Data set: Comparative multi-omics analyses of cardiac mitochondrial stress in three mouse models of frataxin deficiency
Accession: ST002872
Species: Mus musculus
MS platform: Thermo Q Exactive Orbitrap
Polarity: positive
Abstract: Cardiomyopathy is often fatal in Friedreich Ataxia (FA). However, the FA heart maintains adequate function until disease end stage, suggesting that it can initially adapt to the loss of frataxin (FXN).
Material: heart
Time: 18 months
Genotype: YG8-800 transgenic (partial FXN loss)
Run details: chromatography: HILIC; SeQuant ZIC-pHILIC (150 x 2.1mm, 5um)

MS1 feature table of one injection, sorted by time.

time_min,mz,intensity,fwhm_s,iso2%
10.62,211.012,5.8e4,9,-
10.62,141.102,4.8e4,14,-
10.62,276.166,4.7e4,7,-
10.62,245.106,4.2e4,15,-
10.64,234.077,2.9e5,13,-
10.64,169.986,2.2e5,9,-
10.64,222.997,1.4e5,7,-
10.64,149.060,5.5e4,14,-
10.64,362.165,5.3e4,12,-
10.64,326.030,4.6e4,5,-
10.64,167.081,4.4e4,15,-
10.64,332.095,4.0e4,6,-
10.64,208.075,4.0e4,12,-
10.64,484.105,3.8e4,5,-
10.64,153.077,3.8e4,12,-
10.64,178.122,3.8e4,22,-
10.64,126.074,3.6e4,11,-
10.64,128.045,3.4e4,11,-
10.64,168.077,3.3e4,7,-
10.64,259.190,2.7e4,17,-
10.64,207.124,2.4e4,5,-
10.66,112.087,3.3e5,43,-
10.66,315.239,1.5e5,15,-
10.66,183.086,1.1e5,11,-
10.66,331.111,9.4e4,9,-
10.66,329.193,8.1e4,14,-
10.66,596.076,6.2e4,7,-
10.66,213.123,6.0e4,17,-
10.66,109.076,4.7e4,15,-
10.66,316.982,4.2e4,5,-
10.66,299.135,3.6e4,6,-
10.66,199.108,2.6e4,9,-
10.66,131.118,2.5e4,7,-
10.66,383.094,2.5e4,6,-
10.66,124.024,2.3e4,7,-
10.68,155.042,2.3e5,7,-
10.68,177.024,1.1e5,7,-
10.68,106.086,1.0e5,20,-
10.68,333.176,9.1e4,10,-
10.68,157.074,6.9e4,21,-
